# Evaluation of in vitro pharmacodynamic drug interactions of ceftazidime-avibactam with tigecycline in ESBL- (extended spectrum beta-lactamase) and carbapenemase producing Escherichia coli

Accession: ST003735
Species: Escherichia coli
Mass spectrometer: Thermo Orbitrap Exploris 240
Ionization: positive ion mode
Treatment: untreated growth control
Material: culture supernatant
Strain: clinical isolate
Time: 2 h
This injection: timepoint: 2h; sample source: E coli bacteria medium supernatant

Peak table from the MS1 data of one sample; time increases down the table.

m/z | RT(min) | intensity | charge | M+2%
543.2764 | 9.64 | 6.8e5 | - | -
387.1871 | 9.64 | 5.5e5 | 1 | -
350.1376 | 9.64 | 5.3e5 | - | -
72.0806 | 9.65 | 4.4e6 | - | -
301.0824 | 9.65 | 1.5e6 | 1 | -
104.0527 | 9.65 | 6.5e5 | - | -
721.3136 | 9.65 | 5.4e5 | 1 | -
488.2344 | 9.67 | 9.1e5 | 1 | -
737.3642 | 9.67 | 8.6e5 | - | -
536.2375 | 9.67 | 5.6e5 | - | -
408.1794 | 9.67 | 4.8e5 | - | -
239.1024 | 9.69 | 1.9e6 | 1 | -
355.1971 | 9.70 | 2.1e6 | 1 | -
416.2136 | 9.70 | 9.9e5 | 1 | -
289.1501 | 9.70 | 7.2e5 | - | -
656.3236 | 9.70 | 6.8e5 | 1 | -
318.1655 | 9.72 | 2.3e6 | 1 | -
244.1653 | 9.72 | 1.9e6 | 1 | -
575.3023 | 9.72 | 1.0e6 | 1 | -
501.3135 | 9.72 | 8.6e5 | 1 | -
227.1388 | 9.72 | 7.1e5 | - | -
258.1372 | 9.72 | 6.9e5 | - | -
704.3922 | 9.72 | 4.9e5 | 1 | -
259.1418 | 9.73 | 1.1e6 | - | -
526.2607 | 9.73 | 5.5e5 | - | -
534.3024 | 9.73 | 5.0e5 | - | -
76.0391 | 9.75 | 6.7e6 | 1 | -
86.0962 | 9.75 | 6.6e6 | - | -
166.0860 | 9.75 | 6.0e6 | - | -
387.2634 | 9.75 | 1.3e6 | - | -
241.1180 | 9.75 | 9.2e5 | - | -
560.3030 | 9.75 | 7.1e5 | 1 | -
387.2847 | 9.75 | 5.1e5 | - | -
576.2866 | 9.75 | 5.1e5 | - | -
553.8004 | 9.76 | 1.7e6 | 2 | -
203.1136 | 9.76 | 1.4e6 | - | -
512.2542 | 9.76 | 9.3e5 | - | -
430.1926 | 9.76 | 8.1e5 | - | -
301.1502 | 9.76 | 6.9e5 | - | -
683.3340 | 9.76 | 5.5e5 | 1 | -
327.1658 | 9.76 | 4.8e5 | - | -
328.1974 | 9.78 | 1.8e6 | 1 | -
331.1720 | 9.78 | 1.6e6 | - | -
206.1020 | 9.78 | 1.1e6 | - | -
311.1345 | 9.78 | 8.9e5 | - | -
342.1655 | 9.78 | 7.0e5 | - | -
630.3080 | 9.78 | 5.3e5 | - | -
457.2401 | 9.78 | 4.9e5 | - | -
288.2026 | 9.79 | 3.8e6 | 1 | -
287.1709 | 9.79 | 3.2e6 | 1 | -
173.0918 | 9.79 | 3.2e6 | - | -
357.1876 | 9.79 | 2.0e6 | 1 | -
243.1449 | 9.79 | 8.8e5 | - | -
511.2502 | 9.81 | 3.2e6 | - | -
536.3181 | 9.81 | 1.2e6 | 1 | -
427.1817 | 9.81 | 6.6e5 | - | -
203.1024 | 9.82 | 1.9e6 | 1 | -
303.1658 | 9.82 | 1.3e6 | 1 | -
129.0656 | 9.82 | 5.3e5 | - | -
404.1923 | 9.82 | 4.8e5 | - | -
246.1445 | 9.84 | 1.9e6 | 1 | -
626.3128 | 9.84 | 1.1e6 | 1 | -
304.1498 | 9.84 | 1.0e6 | 1 | -
598.3183 | 9.84 | 9.0e5 | 1 | -
465.2006 | 9.86 | 2.2e6 | 1 | 6
616.2924 | 9.87 | 1.4e6 | 1 | -
617.3603 | 9.87 | 6.2e5 | 1 | -
265.0850 | 9.89 | 3.1e6 | 1 | 7
161.0918 | 9.89 | 1.5e6 | - | -
274.1394 | 9.89 | 9.3e5 | - | -
275.1233 | 9.89 | 8.6e5 | - | -
473.1873 | 9.89 | 5.4e5 | - | -
298.1869 | 9.90 | 2.0e6 | - | -
370.1579 | 9.90 | 1.1e6 | 1 | -
274.1757 | 9.90 | 1.1e6 | 1 | -
410.1916 | 9.90 | 6.5e5 | 1 | -
376.1710 | 9.92 | 3.0e6 | 1 | -
123.0848 | 9.92 | 2.2e6 | - | -
76.0391 | 9.92 | 1.8e6 | - | -
287.1477 | 9.92 | 1.2e6 | - | -
437.2501 | 9.92 | 9.9e5 | 1 | -
287.1346 | 9.92 | 5.1e5 | - | -
201.1231 | 9.92 | 4.9e5 | - | -
233.1129 | 9.93 | 3.1e6 | 1 | -
483.2555 | 9.93 | 1.7e6 | 1 | -
175.1075 | 9.93 | 8.7e5 | - | -
274.1869 | 9.93 | 7.5e5 | - | -
571.2939 | 9.93 | 5.0e5 | - | -
390.1866 | 9.95 | 2.9e6 | 1 | -
468.2081 | 9.95 | 1.6e6 | 1 | -
271.1672 | 9.95 | 7.1e5 | - | -
408.1760 | 9.96 | 2.1e6 | 1 | -
161.0918 | 9.96 | 1.8e6 | - | -
269.1505 | 9.96 | 1.0e6 | - | -
186.1235 | 9.98 | 2.4e6 | 2 | -
488.3071 | 9.98 | 6.0e5 | 1 | -
271.1646 | 9.98 | 5.2e5 | - | -
423.2597 | 10.00 | 5.0e6 | 1 | -
170.0921 | 10.00 | 1.3e6 | 1 | -
284.1712 | 10.01 | 1.4e6 | 1 | -
